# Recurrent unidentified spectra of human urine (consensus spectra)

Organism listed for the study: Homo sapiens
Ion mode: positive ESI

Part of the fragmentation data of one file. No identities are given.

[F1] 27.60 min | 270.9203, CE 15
│ m/z │ интенсивность │
│ 159.021 │ 412 │
│ 188.919 │ 96 │
│ 206.889 │ 181 │
│ 206.930 │ 142 │
│ 224.899 │ 395 │
│ 229.893 │ 388 │
│ 239.149 │ 197 │
│ 247.904 │ 999 │
│ 265.915 │ 383 │
│ 270.920 │ 130 │

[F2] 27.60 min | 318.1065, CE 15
│ m/z │ интенсивность │
│ 235.852 │ 99 │
│ 245.017 │ 77 │
│ 253.863 │ 422 │
│ 254.894 │ 154 │
│ 271.873 │ 76 │
│ 276.879 │ 349 │
│ 276.899 │ 279 │
│ 294.910 │ 297 │
│ 295.090 │ 999 │
│ 318.107 │ 799 │

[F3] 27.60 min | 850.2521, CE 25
│ m/z │ интенсивность │
│ 73.047 │ 152 │
│ 91.058 │ 143 │
│ 223.064 │ 199 │
│ 285.010 │ 346 │
│ 299.062 │ 310 │
│ 355.071 │ 999 │
│ 359.029 │ 302 │
│ 371.102 │ 486 │
│ 429.090 │ 220 │
│ 445.122 │ 129 │

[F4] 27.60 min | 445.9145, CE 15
│ m/z │ интенсивность │
│ 112.945 │ 70 │
│ 228.998 │ 997 │
│ 239.905 │ 76 │
│ 286.914 │ 68 │
│ 297.864 │ 112 │
│ 320.160 │ 71 │
│ 377.927 │ 999 │
│ 425.812 │ 74 │
│ 428.310 │ 67 │
│ 445.914 │ 89 │

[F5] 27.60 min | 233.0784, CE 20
│ m/z │ интенсивность │
│ 84.960 │ 84 │
│ 119.002 │ 97 │
│ 145.017 │ 85 │
│ 163.028 │ 500 │
│ 186.044 │ 77 │
│ 189.044 │ 165 │
│ 194.911 │ 72 │
│ 207.054 │ 379 │
│ 215.089 │ 156 │
│ 233.079 │ 999 │

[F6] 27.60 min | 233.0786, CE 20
│ m/z │ интенсивность │
│ 119.001 │ 88 │
│ 163.028 │ 258 │
│ 181.038 │ 216 │
│ 186.044 │ 77 │
│ 204.054 │ 227 │
│ 207.054 │ 418 │
│ 212.921 │ 83 │
│ 215.089 │ 90 │
│ 230.070 │ 140 │
│ 233.079 │ 999 │

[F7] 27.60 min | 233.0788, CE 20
│ m/z │ интенсивность │
│ 119.002 │ 78 │
│ 163.028 │ 209 │
│ 181.038 │ 196 │
│ 186.044 │ 128 │
│ 204.054 │ 197 │
│ 205.038 │ 72 │
│ 207.054 │ 385 │
│ 215.089 │ 134 │
│ 230.070 │ 177 │
│ 233.079 │ 999 │

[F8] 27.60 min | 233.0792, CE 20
│ m/z │ интенсивность │
│ 84.960 │ 258 │
│ 145.017 │ 232 │
│ 163.028 │ 672 │
│ 176.901 │ 180 │
│ 189.044 │ 579 │
│ 194.911 │ 314 │
│ 207.054 │ 424 │
│ 209.979 │ 217 │
│ 212.922 │ 147 │
│ 233.080 │ 999 │

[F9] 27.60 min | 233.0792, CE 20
│ m/z │ интенсивность │
│ 84.960 │ 155 │
│ 163.028 │ 441 │
│ 181.039 │ 135 │
│ 189.044 │ 199 │
│ 194.911 │ 127 │
│ 207.055 │ 440 │
│ 210.899 │ 96 │
│ 212.922 │ 95 │
│ 215.089 │ 134 │
│ 233.080 │ 999 │

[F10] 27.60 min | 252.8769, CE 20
│ m/z │ интенсивность │
│ 162.990 │ 59 │
│ 184.889 │ 377 │
│ 205.001 │ 69 │
│ 207.016 │ 999 │
│ 230.022 │ 35 │

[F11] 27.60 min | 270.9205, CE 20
│ m/z │ интенсивность │
│ 159.021 │ 971 │
│ 188.919 │ 217 │
│ 206.889 │ 189 │
│ 206.930 │ 384 │
│ 219.909 │ 532 │
│ 224.900 │ 455 │
│ 229.894 │ 323 │
│ 237.920 │ 232 │
│ 247.904 │ 999 │
│ 265.915 │ 432 │

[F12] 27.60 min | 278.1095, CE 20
│ m/z │ интенсивность │
│ 84.897 │ 27 │
│ 128.907 │ 48 │
│ 140.982 │ 42 │
│ 163.934 │ 44 │
│ 165.167 │ 48 │
│ 181.047 │ 47 │
│ 228.914 │ 46 │
│ 233.070 │ 100 │
│ 234.073 │ 71 │
│ 278.109 │ 999 │

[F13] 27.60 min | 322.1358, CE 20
│ m/z │ интенсивность │
│ 151.096 │ 26 │
│ 202.111 │ 15 │
│ 211.929 │ 16 │
│ 230.951 │ 14 │
│ 258.845 │ 16 │
│ 276.855 │ 32 │
│ 277.097 │ 88 │
│ 295.105 │ 15 │
│ 299.063 │ 28 │
│ 322.135 │ 999 │

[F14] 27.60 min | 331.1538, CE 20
│ m/z │ интенсивность │
│ 204.873 │ 33 │
│ 248.862 │ 72 │
│ 266.873 │ 171 │
│ 267.871 │ 60 │
│ 284.884 │ 63 │
│ 289.929 │ 45 │
│ 290.925 │ 40 │
│ 307.942 │ 51 │
│ 308.936 │ 38 │
│ 331.154 │ 999 │

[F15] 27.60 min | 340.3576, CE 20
│ m/z │ интенсивность │
│ 57.950 │ 832 │
│ 63.074 │ 494 │
│ 143.071 │ 855 │
│ 144.956 │ 880 │
│ 159.050 │ 801 │
│ 189.813 │ 999 │
│ 229.889 │ 516 │
│ 237.936 │ 891 │
│ 271.847 │ 525 │
│ 326.893 │ 851 │

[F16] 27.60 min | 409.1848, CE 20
│ m/z │ интенсивность │
│ 80.948 │ 43 │
│ 90.977 │ 29 │
│ 107.967 │ 26 │
│ 220.935 │ 21 │
│ 258.818 │ 18 │
│ 262.318 │ 18 │
│ 306.130 │ 19 │
│ 344.798 │ 36 │
│ 365.826 │ 18 │
│ 409.184 │ 999 │

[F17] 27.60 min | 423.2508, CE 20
│ m/z │ интенсивность │
│ 250.901 │ 58 │
│ 251.899 │ 145 │
│ 267.915 │ 41 │
│ 269.910 │ 93 │
│ 341.199 │ 999 │
│ 359.210 │ 953 │
│ 377.220 │ 179 │
│ 382.225 │ 242 │
│ 400.238 │ 89 │
│ 400.753 │ 45 │

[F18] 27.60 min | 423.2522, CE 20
│ m/z │ интенсивность │
│ 158.995 │ 85 │
│ 233.889 │ 86 │
│ 251.899 │ 238 │
│ 269.909 │ 107 │
│ 341.199 │ 999 │
│ 359.210 │ 987 │
│ 377.221 │ 227 │
│ 382.226 │ 167 │
│ 390.711 │ 69 │
│ 400.236 │ 78 │

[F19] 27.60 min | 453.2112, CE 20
│ m/z │ интенсивность │
│ 83.006 │ 13 │
│ 160.975 │ 13 │
│ 174.086 │ 13 │
│ 178.225 │ 21 │
│ 215.249 │ 13 │
│ 260.320 │ 13 │
│ 278.765 │ 13 │
│ 363.791 │ 27 │
│ 381.803 │ 16 │
│ 453.210 │ 999 │

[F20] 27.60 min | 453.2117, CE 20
│ m/z │ интенсивность │
│ 57.087 │ 13 │
│ 65.934 │ 13 │
│ 216.177 │ 13 │
│ 248.113 │ 14 │
│ 342.377 │ 13 │
│ 363.791 │ 13 │
│ 381.093 │ 13 │
│ 385.179 │ 39 │
│ 427.466 │ 13 │
│ 453.211 │ 999 │

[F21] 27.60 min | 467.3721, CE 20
│ m/z │ интенсивность │
│ 68.991 │ 34 │
│ 92.114 │ 18 │
│ 99.042 │ 31 │
│ 178.215 │ 38 │
│ 193.134 │ 32 │
│ 202.241 │ 36 │
│ 282.726 │ 33 │
│ 432.068 │ 30 │
│ 444.781 │ 31 │
│ 467.372 │ 999 │

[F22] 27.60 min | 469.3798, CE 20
│ m/z │ интенсивность │
│ 53.942 │ 20 │
│ 135.883 │ 22 │
│ 210.956 │ 20 │
│ 243.262 │ 22 │
│ 249.732 │ 23 │
│ 287.175 │ 78 │
│ 305.985 │ 25 │
│ 337.188 │ 21 │
│ 402.343 │ 23 │
│ 469.379 │ 999 │

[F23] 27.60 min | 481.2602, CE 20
│ m/z │ интенсивность │
│ 89.060 │ 30 │
│ 170.020 │ 28 │
│ 178.227 │ 36 │
│ 222.928 │ 32 │
│ 269.872 │ 60 │
│ 339.144 │ 31 │
│ 365.712 │ 32 │
│ 429.132 │ 28 │
│ 458.171 │ 81 │
│ 481.263 │ 999 │

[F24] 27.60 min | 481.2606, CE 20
│ m/z │ интенсивность │
│ 133.086 │ 27 │
│ 240.242 │ 22 │
│ 250.863 │ 23 │
│ 310.896 │ 23 │
│ 410.089 │ 28 │
│ 448.888 │ 26 │
│ 453.972 │ 22 │
│ 458.171 │ 83 │
│ 476.180 │ 31 │
│ 481.263 │ 999 │

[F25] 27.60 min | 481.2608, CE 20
│ m/z │ интенсивность │
│ 157.846 │ 29 │
│ 158.123 │ 28 │
│ 163.176 │ 30 │
│ 265.037 │ 30 │
│ 269.942 │ 30 │
│ 361.051 │ 31 │
│ 381.134 │ 29 │
│ 458.172 │ 34 │
│ 476.181 │ 37 │
│ 481.263 │ 999 │

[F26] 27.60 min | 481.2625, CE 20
│ m/z │ интенсивность │
│ 192.861 │ 15 │
│ 228.079 │ 18 │
│ 246.807 │ 15 │
│ 254.118 │ 15 │
│ 256.102 │ 15 │
│ 429.257 │ 14 │
│ 458.170 │ 50 │
│ 463.404 │ 16 │
│ 476.183 │ 19 │
│ 481.263 │ 999 │

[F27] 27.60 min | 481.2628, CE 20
│ m/z │ интенсивность │
│ 80.948 │ 61 │
│ 82.945 │ 49 │
│ 90.977 │ 54 │
│ 107.967 │ 43 │
│ 301.876 │ 68 │
│ 332.820 │ 48 │
│ 333.819 │ 41 │
│ 435.385 │ 38 │
│ 448.860 │ 37 │
│ 481.263 │ 999 │

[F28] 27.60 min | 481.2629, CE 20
│ m/z │ интенсивность │
│ 82.931 │ 20 │
│ 83.880 │ 22 │
│ 110.139 │ 22 │
│ 133.086 │ 22 │
│ 178.226 │ 47 │
│ 326.682 │ 20 │
│ 417.091 │ 20 │
│ 457.004 │ 19 │
│ 476.179 │ 45 │
│ 481.263 │ 999 │

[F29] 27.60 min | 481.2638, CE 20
│ m/z │ интенсивность │
│ 73.044 │ 24 │
│ 106.901 │ 26 │
│ 159.116 │ 30 │
│ 192.093 │ 35 │
│ 220.129 │ 29 │
│ 242.762 │ 29 │
│ 245.185 │ 29 │
│ 304.179 │ 27 │
│ 407.296 │ 29 │
│ 481.263 │ 999 │

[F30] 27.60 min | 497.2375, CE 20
│ m/z │ интенсивность │
│ 76.038 │ 16 │
│ 85.078 │ 16 │
│ 189.907 │ 18 │
│ 340.183 │ 16 │
│ 385.773 │ 16 │
│ 417.493 │ 16 │
│ 442.089 │ 18 │
│ 445.091 │ 17 │
│ 491.086 │ 17 │
│ 497.237 │ 999 │

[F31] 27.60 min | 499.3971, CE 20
│ m/z │ интенсивность │
│ 66.955 │ 13 │
│ 99.965 │ 26 │
│ 229.747 │ 24 │
│ 354.955 │ 27 │
│ 397.920 │ 23 │
│ 398.177 │ 22 │
│ 402.918 │ 23 │
│ 414.761 │ 24 │
│ 499.397 │ 999 │

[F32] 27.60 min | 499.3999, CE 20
│ m/z │ интенсивность │
│ 93.911 │ 54 │
│ 141.952 │ 63 │
│ 202.143 │ 59 │
│ 312.782 │ 58 │
│ 331.923 │ 34 │
│ 400.427 │ 64 │
│ 430.046 │ 59 │
│ 499.397 │ 999 │

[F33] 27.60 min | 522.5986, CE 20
│ m/z │ интенсивность │
│ 63.936 │ 40 │
│ 102.069 │ 39 │
│ 145.899 │ 33 │
│ 271.275 │ 37 │
│ 305.838 │ 35 │
│ 317.720 │ 35 │
│ 428.026 │ 34 │
│ 438.224 │ 38 │
│ 455.970 │ 39 │
│ 522.599 │ 999 │

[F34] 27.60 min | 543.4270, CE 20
│ m/z │ интенсивность │
│ 154.812 │ 33 │
│ 178.215 │ 49 │
│ 278.952 │ 29 │
│ 342.891 │ 31 │
│ 432.186 │ 31 │
│ 434.723 │ 29 │
│ 473.043 │ 31 │
│ 480.109 │ 32 │
│ 512.348 │ 36 │
│ 543.424 │ 999 │

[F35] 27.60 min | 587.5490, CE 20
│ m/z │ интенсивность │
│ 98.870 │ 61 │
│ 109.983 │ 62 │
│ 130.029 │ 65 │
│ 133.119 │ 66 │
│ 146.972 │ 60 │
│ 206.046 │ 65 │
│ 222.078 │ 66 │
│ 334.832 │ 60 │
│ 401.008 │ 61 │
│ 587.549 │ 999 │

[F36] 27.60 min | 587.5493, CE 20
│ m/z │ интенсивность │
│ 56.924 │ 20 │
│ 155.960 │ 16 │
│ 164.141 │ 25 │
│ 202.815 │ 30 │
│ 248.818 │ 25 │
│ 306.073 │ 33 │
│ 357.053 │ 28 │
│ 473.078 │ 27 │
│ 562.764 │ 27 │
│ 587.549 │ 999 │

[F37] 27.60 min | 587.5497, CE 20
│ m/z │ интенсивность │
│ 136.077 │ 26 │
│ 193.043 │ 25 │
│ 225.776 │ 29 │
│ 268.809 │ 28 │
│ 311.742 │ 29 │
│ 311.764 │ 33 │
│ 569.360 │ 25 │
│ 587.549 │ 999 │

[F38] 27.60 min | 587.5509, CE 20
│ m/z │ интенсивность │
│ 54.003 │ 27 │
│ 174.061 │ 30 │
│ 240.142 │ 27 │
│ 380.454 │ 26 │
│ 407.130 │ 30 │
│ 439.005 │ 27 │
│ 451.383 │ 27 │
│ 459.090 │ 26 │
│ 484.001 │ 33 │
│ 587.549 │ 999 │

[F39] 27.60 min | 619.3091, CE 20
│ m/z │ интенсивность │
│ 59.015 │ 46 │
│ 131.886 │ 53 │
│ 257.869 │ 50 │
│ 341.920 │ 50 │
│ 413.494 │ 49 │
│ 450.119 │ 50 │
│ 450.695 │ 52 │
│ 504.988 │ 49 │
│ 575.744 │ 52 │
│ 619.309 │ 999 │

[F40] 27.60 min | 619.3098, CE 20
│ m/z │ интенсивность │
│ 92.039 │ 64 │
│ 96.988 │ 54 │
│ 112.960 │ 58 │
│ 236.162 │ 56 │
│ 399.700 │ 53 │
│ 490.168 │ 48 │
│ 495.423 │ 54 │
│ 540.583 │ 55 │
│ 580.446 │ 54 │
│ 619.311 │ 999 │

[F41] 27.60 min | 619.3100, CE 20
│ m/z │ интенсивность │
│ 57.973 │ 56 │
│ 97.951 │ 60 │
│ 113.013 │ 56 │
│ 178.229 │ 88 │
│ 238.220 │ 63 │
│ 326.893 │ 57 │
│ 329.723 │ 55 │
│ 440.865 │ 54 │
│ 562.420 │ 56 │
│ 619.310 │ 999 │

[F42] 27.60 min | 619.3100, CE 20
│ m/z │ интенсивность │
│ 286.073 │ 62 │
│ 301.092 │ 63 │
│ 301.238 │ 65 │
│ 324.394 │ 65 │
│ 345.076 │ 65 │
│ 473.809 │ 65 │
│ 489.057 │ 65 │
│ 566.892 │ 69 │
│ 604.430 │ 63 │
│ 619.310 │ 999 │

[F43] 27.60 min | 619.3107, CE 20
│ m/z │ интенсивность │
│ 116.059 │ 66 │
│ 133.087 │ 72 │
│ 146.815 │ 82 │
│ 157.863 │ 55 │
│ 284.861 │ 59 │
│ 305.810 │ 56 │
│ 364.023 │ 65 │
│ 386.703 │ 63 │
│ 469.769 │ 60 │
│ 619.311 │ 999 │

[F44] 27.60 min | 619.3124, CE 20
│ m/z │ интенсивность │
│ 55.937 │ 63 │
│ 93.988 │ 71 │
│ 194.065 │ 64 │
│ 379.338 │ 64 │
│ 393.462 │ 72 │
│ 470.477 │ 67 │
│ 472.315 │ 63 │
│ 507.197 │ 68 │
│ 582.007 │ 69 │
│ 619.310 │ 999 │

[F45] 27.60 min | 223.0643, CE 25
│ m/z │ интенсивность │
│ 84.960 │ 989 │
│ 112.967 │ 630 │
│ 153.994 │ 367 │
│ 155.975 │ 999 │
│ 158.973 │ 513 │
│ 177.957 │ 923 │
│ 178.991 │ 592 │
│ 181.989 │ 502 │
│ 200.973 │ 689 │
│ 223.064 │ 750 │

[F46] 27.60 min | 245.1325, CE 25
│ m/z │ интенсивность │
│ 117.085 │ 97 │
│ 159.009 │ 43 │
│ 160.012 │ 47 │
│ 173.014 │ 193 │
│ 176.000 │ 69 │
│ 184.889 │ 59 │
│ 207.016 │ 91 │
│ 209.012 │ 106 │
│ 227.122 │ 225 │
│ 245.133 │ 999 │

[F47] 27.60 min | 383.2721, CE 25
│ m/z │ интенсивность │
│ 159.021 │ 999 │
│ 327.078 │ 102 │

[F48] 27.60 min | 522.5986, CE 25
│ m/z │ интенсивность │
│ 71.085 │ 26 │
│ 157.128 │ 15 │
│ 168.209 │ 24 │
│ 189.849 │ 23 │
│ 225.074 │ 15 │
│ 225.085 │ 28 │
│ 239.203 │ 27 │
│ 289.930 │ 25 │
│ 522.598 │ 999 │

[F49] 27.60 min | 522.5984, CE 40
│ m/z │ интенсивность │
│ 90.977 │ 29 │
│ 118.883 │ 25 │
│ 209.070 │ 26 │
│ 228.807 │ 27 │
│ 243.083 │ 25 │
│ 262.731 │ 27 │
│ 298.348 │ 28 │
│ 387.744 │ 26 │
│ 443.318 │ 26 │
│ 522.598 │ 999 │

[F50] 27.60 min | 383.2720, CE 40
│ m/z │ интенсивность │
│ 57.070 │ 37 │
│ 84.960 │ 40 │
│ 159.021 │ 999 │
│ 178.228 │ 34 │
│ 200.048 │ 35 │

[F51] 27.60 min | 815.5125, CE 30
│ m/z │ интенсивность │
│ 81.069 │ 75 │
│ 86.096 │ 67 │
│ 89.059 │ 65 │
│ 95.085 │ 72 │
│ 178.231 │ 77 │
│ 184.073 │ 810 │
│ 285.009 │ 57 │
│ 299.061 │ 66 │
│ 447.344 │ 88 │
│ 815.513 │ 999 │

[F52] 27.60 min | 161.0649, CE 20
│ m/z │ интенсивность │
│ 113.036 │ 24 │
│ 117.039 │ 22 │
│ 119.957 │ 139 │
│ 126.044 │ 167 │
│ 137.968 │ 34 │
│ 139.052 │ 491 │
│ 148.057 │ 84 │
│ 161.065 │ 999 │

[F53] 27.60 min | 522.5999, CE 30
│ m/z │ интенсивность │
│ 58.946 │ 13 │
│ 276.276 │ 15 │
│ 312.145 │ 13 │
│ 355.797 │ 14 │
│ 367.391 │ 13 │
│ 418.353 │ 13 │
│ 423.157 │ 15 │
│ 432.744 │ 16 │
│ 478.792 │ 15 │
│ 522.598 │ 999 │

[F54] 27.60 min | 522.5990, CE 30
│ m/z │ интенсивность │
│ 83.995 │ 14 │
│ 90.977 │ 15 │
│ 230.050 │ 16 │
│ 248.108 │ 14 │
│ 274.125 │ 15 │
│ 424.296 │ 13 │
│ 437.042 │ 14 │
│ 461.768 │ 13 │
│ 502.454 │ 18 │
│ 522.598 │ 999 │

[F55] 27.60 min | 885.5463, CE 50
│ m/z │ интенсивность │
│ 57.065 │ 614 │
│ 67.049 │ 999 │
│ 69.065 │ 419 │
│ 71.081 │ 461 │
│ 81.065 │ 987 │
│ 93.065 │ 358 │
│ 95.081 │ 913 │
│ 203.048 │ 442 │
│ 227.197 │ 580 │
│ 283.015 │ 513 │

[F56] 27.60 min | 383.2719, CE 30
│ m/z │ интенсивность │
│ 159.021 │ 999 │
│ 327.079 │ 139 │

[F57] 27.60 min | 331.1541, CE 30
│ m/z │ интенсивность │
│ 74.058 │ 21 │
│ 95.951 │ 42 │
│ 173.804 │ 24 │
│ 204.873 │ 188 │
│ 221.903 │ 47 │
│ 224.788 │ 38 │
│ 266.874 │ 90 │
│ 267.778 │ 39 │
│ 267.871 │ 54 │
│ 331.154 │ 999 │

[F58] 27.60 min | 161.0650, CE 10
│ m/z │ интенсивность │
│ 114.956 │ 13 │
│ 119.957 │ 92 │
│ 132.967 │ 11 │
│ 137.968 │ 38 │
│ 139.052 │ 37 │
│ 148.057 │ 9 │
│ 161.065 │ 999 │

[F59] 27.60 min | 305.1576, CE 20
│ m/z │ интенсивность │
│ 305.158 │ 999 │

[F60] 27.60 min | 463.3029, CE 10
│ m/z │ интенсивность │
│ 171.137 │ 7 │
│ 463.303 │ 999 │

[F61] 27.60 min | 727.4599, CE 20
│ m/z │ интенсивность │
│ 89.059 │ 21 │
│ 184.072 │ 43 │
│ 221.084 │ 21 │
│ 239.094 │ 21 │
│ 283.263 │ 26 │
│ 299.061 │ 27 │
│ 369.351 │ 70 │
│ 370.354 │ 22 │
│ 389.197 │ 20 │
│ 727.460 │ 999 │

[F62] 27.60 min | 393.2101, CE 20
│ m/z │ интенсивность │
│ 393.210 │ 999 │

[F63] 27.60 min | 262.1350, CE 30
│ m/z │ интенсивность │
│ 262.135 │ 999 │

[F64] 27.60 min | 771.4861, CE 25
│ m/z │ интенсивность │
│ 89.059 │ 45 │
│ 95.085 │ 30 │
│ 109.100 │ 30 │
│ 184.073 │ 237 │
│ 195.002 │ 51 │
│ 195.098 │ 245 │
│ 489.354 │ 93 │
│ 515.370 │ 106 │
│ 599.501 │ 39 │
│ 771.487 │ 999 │

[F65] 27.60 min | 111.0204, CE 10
│ m/z │ интенсивность │
│ 78.999 │ 140 │
│ 88.004 │ 999 │
│ 91.006 │ 117 │
│ 95.012 │ 37 │
│ 97.010 │ 150 │
│ 100.011 │ 455 │
│ 111.020 │ 539 │

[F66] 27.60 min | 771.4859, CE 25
│ m/z │ интенсивность │
│ 87.040 │ 268 │
│ 89.055 │ 758 │
│ 114.062 │ 599 │
│ 133.082 │ 676 │
│ 227.197 │ 999 │
│ 359.186 │ 368 │

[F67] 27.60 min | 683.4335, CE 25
│ m/z │ интенсивность │
│ 239.092 │ 250 │
│ 317.206 │ 999 │
│ 355.068 │ 283 │
│ 356.068 │ 247 │
│ 359.026 │ 508 │
│ 360.026 │ 392 │
│ 361.023 │ 201 │
│ 429.087 │ 277 │
│ 430.087 │ 366 │
│ 431.085 │ 155 │

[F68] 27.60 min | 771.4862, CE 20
│ m/z │ интенсивность │
│ 89.058 │ 34 │
│ 133.085 │ 35 │
│ 184.072 │ 99 │
│ 195.002 │ 84 │
│ 195.098 │ 70 │
│ 227.199 │ 8 │
│ 311.294 │ 21 │
│ 489.356 │ 21 │
│ 515.370 │ 24 │
│ 771.487 │ 999 │

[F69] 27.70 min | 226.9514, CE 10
│ m/z │ интенсивность │
│ 90.976 │ 999 │
│ 140.995 │ 208 │
│ 143.996 │ 429 │
│ 144.992 │ 325 │
│ 158.964 │ 986 │
│ 161.969 │ 599 │
│ 162.007 │ 785 │
│ 163.002 │ 667 │
│ 184.985 │ 716 │
│ 185.023 │ 216 │

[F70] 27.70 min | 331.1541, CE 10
│ m/z │ интенсивность │
│ 248.863 │ 43 │
│ 266.874 │ 166 │
│ 289.889 │ 102 │
│ 289.928 │ 61 │
│ 290.887 │ 68 │
│ 290.923 │ 67 │
│ 290.967 │ 34 │
│ 307.941 │ 80 │
│ 308.938 │ 47 │
│ 331.154 │ 999 │

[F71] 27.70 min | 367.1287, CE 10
│ m/z │ интенсивность │
│ 107.967 │ 52 │
│ 178.228 │ 54 │
│ 220.935 │ 42 │
│ 298.861 │ 32 │
│ 321.122 │ 999 │
│ 325.870 │ 51 │
│ 326.801 │ 34 │
│ 343.799 │ 52 │
│ 367.129 │ 107 │

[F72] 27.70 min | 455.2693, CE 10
│ m/z │ интенсивность │
│ 122.849 │ 45 │
│ 196.155 │ 48 │
│ 306.896 │ 47 │
│ 307.893 │ 55 │
│ 333.157 │ 42 │
│ 379.391 │ 42 │
│ 388.849 │ 45 │
│ 407.957 │ 46 │
│ 431.768 │ 49 │
│ 455.269 │ 999 │

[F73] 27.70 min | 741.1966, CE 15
│ m/z │ интенсивность │
│ 221.085 │ 108 │
│ 239.095 │ 158 │
│ 281.052 │ 331 │
│ 299.062 │ 999 │
│ 309.280 │ 161 │
│ 355.071 │ 203 │
│ 359.030 │ 277 │
│ 415.038 │ 213 │
│ 429.090 │ 430 │
│ 503.110 │ 301 │

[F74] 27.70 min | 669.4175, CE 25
│ m/z │ интенсивность │
│ 89.056 │ 10 │
│ 121.061 │ 6 │
│ 133.083 │ 8 │
│ 283.261 │ 10 │
│ 301.175 │ 10 │
│ 350.890 │ 8 │
│ 669.418 │ 999 │

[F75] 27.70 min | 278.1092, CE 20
│ m/z │ интенсивность │
│ 56.010 │ 34 │
│ 71.904 │ 32 │
│ 84.986 │ 36 │
│ 104.111 │ 22 │
│ 149.837 │ 33 │
│ 159.053 │ 37 │
│ 233.070 │ 86 │
│ 234.074 │ 37 │
│ 240.732 │ 23 │
│ 278.109 │ 999 │

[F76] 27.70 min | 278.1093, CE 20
│ m/z │ интенсивность │
│ 80.948 │ 57 │
│ 81.108 │ 46 │
│ 81.926 │ 25 │
│ 160.144 │ 31 │
│ 168.049 │ 45 │
│ 178.230 │ 59 │
│ 233.070 │ 63 │
│ 233.767 │ 39 │
│ 234.073 │ 109 │
│ 278.109 │ 999 │

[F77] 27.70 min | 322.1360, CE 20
│ m/z │ интенсивность │
│ 178.229 │ 27 │
│ 234.074 │ 16 │
│ 257.843 │ 34 │
│ 258.845 │ 40 │
│ 275.854 │ 33 │
│ 276.855 │ 53 │
│ 277.096 │ 80 │
│ 278.100 │ 35 │
│ 281.860 │ 13 │
│ 322.135 │ 999 │

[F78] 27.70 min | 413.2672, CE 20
│ m/z │ интенсивность │
│ 89.044 │ 28 │
│ 160.120 │ 26 │
│ 183.922 │ 26 │
│ 301.142 │ 89 │
│ 340.698 │ 24 │
│ 343.802 │ 35 │
│ 344.800 │ 72 │
│ 349.133 │ 50 │
│ 406.321 │ 27 │
│ 413.267 │ 999 │

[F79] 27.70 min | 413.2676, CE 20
│ m/z │ интенсивность │
│ 129.133 │ 27 │
│ 143.928 │ 26 │
│ 237.063 │ 26 │
│ 301.141 │ 96 │
│ 312.803 │ 26 │
│ 326.987 │ 25 │
│ 343.803 │ 29 │
│ 344.801 │ 34 │
│ 349.135 │ 27 │
│ 413.267 │ 999 │

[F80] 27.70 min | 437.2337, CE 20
│ m/z │ интенсивность │
│ 90.977 │ 32 │
│ 107.988 │ 19 │
│ 220.934 │ 51 │
│ 241.811 │ 19 │
│ 288.922 │ 76 │
│ 311.856 │ 18 │
│ 348.154 │ 19 │
│ 364.404 │ 18 │
│ 378.094 │ 19 │
│ 437.236 │ 999 │

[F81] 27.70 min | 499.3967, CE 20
│ m/z │ интенсивность │
│ 132.973 │ 13 │
│ 142.067 │ 14 │
│ 174.837 │ 13 │
│ 176.181 │ 13 │
│ 362.440 │ 12 │
│ 386.261 │ 15 │
│ 398.033 │ 15 │
│ 437.247 │ 18 │
│ 481.558 │ 15 │
│ 499.397 │ 999 │

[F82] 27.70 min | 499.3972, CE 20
│ m/z │ интенсивность │
│ 259.984 │ 26 │
│ 278.039 │ 29 │
│ 279.963 │ 26 │
│ 281.171 │ 29 │
│ 283.083 │ 30 │
│ 399.859 │ 36 │
│ 416.982 │ 27 │
│ 423.344 │ 29 │
│ 496.800 │ 26 │
│ 499.397 │ 999 │

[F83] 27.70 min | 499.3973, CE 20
│ m/z │ интенсивность │
│ 120.066 │ 46 │
│ 155.153 │ 50 │
│ 168.921 │ 50 │
│ 204.165 │ 46 │
│ 243.159 │ 55 │
│ 335.806 │ 58 │
│ 372.293 │ 47 │
│ 373.747 │ 34 │
│ 418.015 │ 47 │
│ 499.398 │ 999 │

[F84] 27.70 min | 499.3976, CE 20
│ m/z │ интенсивность │
│ 65.002 │ 14 │
│ 111.843 │ 15 │
│ 178.226 │ 49 │
│ 237.120 │ 15 │
│ 250.305 │ 14 │
│ 258.094 │ 15 │
│ 327.154 │ 15 │
│ 410.086 │ 14 │
│ 462.086 │ 15 │
│ 499.398 │ 999 │

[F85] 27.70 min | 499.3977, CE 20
│ m/z │ интенсивность │
│ 65.900 │ 15 │
│ 107.967 │ 19 │
│ 113.873 │ 7 │
│ 114.895 │ 11 │
│ 134.970 │ 13 │
│ 140.050 │ 11 │
│ 184.213 │ 13 │
│ 322.134 │ 8 │
│ 323.199 │ 12 │
│ 499.397 │ 999 │

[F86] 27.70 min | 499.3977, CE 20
│ m/z │ интенсивность │
│ 78.880 │ 15 │
│ 89.980 │ 8 │
│ 117.090 │ 15 │
│ 126.025 │ 14 │
│ 149.090 │ 14 │
│ 173.899 │ 15 │
│ 287.968 │ 15 │
│ 303.172 │ 13 │
│ 364.956 │ 15 │
│ 499.398 │ 999 │

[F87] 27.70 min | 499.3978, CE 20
│ m/z │ интенсивность │
│ 61.921 │ 10 │
│ 139.910 │ 11 │
│ 174.206 │ 11 │
│ 178.203 │ 11 │
│ 383.062 │ 11 │
│ 392.398 │ 12 │
│ 420.209 │ 10 │
│ 425.197 │ 10 │
│ 425.373 │ 11 │
│ 499.398 │ 999 │

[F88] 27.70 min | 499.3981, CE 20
│ m/z │ интенсивность │
│ 59.996 │ 13 │
│ 154.015 │ 13 │
│ 178.229 │ 27 │
│ 287.181 │ 13 │
│ 307.759 │ 13 │
│ 350.894 │ 19 │
│ 409.481 │ 13 │
│ 447.891 │ 11 │
│ 483.138 │ 13 │
│ 499.398 │ 999 │

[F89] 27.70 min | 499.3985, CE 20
│ m/z │ интенсивность │
│ 58.924 │ 12 │
│ 93.897 │ 12 │
│ 108.927 │ 13 │
│ 131.008 │ 11 │
│ 131.970 │ 13 │
│ 351.890 │ 13 │
│ 375.914 │ 13 │
│ 441.229 │ 12 │
│ 490.822 │ 11 │
│ 499.398 │ 999 │

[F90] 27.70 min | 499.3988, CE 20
│ m/z │ интенсивность │
│ 133.003 │ 33 │
│ 181.050 │ 33 │
│ 183.020 │ 33 │
│ 279.752 │ 34 │
│ 287.297 │ 33 │
│ 308.303 │ 29 │
│ 412.833 │ 32 │
│ 440.378 │ 32 │
│ 487.221 │ 31 │
│ 499.398 │ 999 │

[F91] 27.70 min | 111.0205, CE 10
│ m/z │ интенсивность │
│ 69.994 │ 63 │
│ 70.013 │ 66 │
│ 78.999 │ 229 │
│ 79.018 │ 123 │
│ 88.005 │ 685 │
│ 91.006 │ 999 │
│ 100.012 │ 911 │
│ 101.012 │ 40 │
│ 111.021 │ 563 │

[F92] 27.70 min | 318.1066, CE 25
│ m/z │ интенсивность │
│ 144.957 │ 86 │
│ 154.029 │ 88 │
│ 246.807 │ 86 │
│ 253.863 │ 251 │
│ 254.894 │ 112 │
│ 271.893 │ 180 │
│ 293.074 │ 150 │
│ 294.910 │ 94 │
│ 295.090 │ 999 │
│ 318.106 │ 148 │

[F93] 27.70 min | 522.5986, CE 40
│ m/z │ интенсивность │
│ 178.229 │ 27 │
│ 232.928 │ 25 │
│ 270.316 │ 24 │
│ 288.084 │ 20 │
│ 305.933 │ 22 │
│ 315.801 │ 17 │
│ 326.148 │ 17 │
│ 449.653 │ 20 │
│ 510.774 │ 19 │
│ 522.598 │ 999 │

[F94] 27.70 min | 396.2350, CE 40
│ m/z │ интенсивность │
│ 80.948 │ 203 │
│ 90.977 │ 90 │
│ 114.066 │ 999 │
│ 178.226 │ 72 │
│ 184.889 │ 69 │
│ 220.906 │ 117 │
│ 313.807 │ 101 │
│ 314.806 │ 73 │
│ 331.818 │ 170 │
│ 332.817 │ 112 │

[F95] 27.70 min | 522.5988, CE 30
│ m/z │ интенсивность │
│ 89.060 │ 40 │
│ 112.929 │ 39 │
│ 143.987 │ 35 │
│ 178.228 │ 90 │
│ 204.232 │ 29 │
│ 216.225 │ 30 │
│ 250.868 │ 21 │
│ 277.705 │ 23 │
│ 321.268 │ 32 │
│ 522.598 │ 999 │

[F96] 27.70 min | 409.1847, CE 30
│ m/z │ интенсивность │
│ 80.948 │ 126 │
│ 90.977 │ 128 │
│ 107.967 │ 48 │
│ 110.889 │ 42 │
│ 184.889 │ 47 │
│ 187.933 │ 44 │
│ 334.813 │ 71 │
│ 344.800 │ 41 │
│ 407.304 │ 44 │
│ 409.183 │ 999 │

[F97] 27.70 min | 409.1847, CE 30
│ m/z │ интенсивность │
│ 80.948 │ 146 │
│ 90.977 │ 50 │
│ 104.043 │ 37 │
│ 107.967 │ 62 │
│ 184.889 │ 60 │
│ 243.876 │ 35 │
│ 299.024 │ 36 │
│ 334.814 │ 50 │
│ 362.437 │ 41 │
│ 409.184 │ 999 │

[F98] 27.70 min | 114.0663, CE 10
│ m/z │ интенсивность │
│ 86.071 │ 7 │
│ 114.066 │ 999 │

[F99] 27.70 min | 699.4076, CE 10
│ m/z │ интенсивность │
│ 698.454 │ 53 │
│ 699.407 │ 999 │

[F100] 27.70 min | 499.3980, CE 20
│ m/z │ интенсивность │
│ 499.238 │ 11 │
│ 499.397 │ 999 │
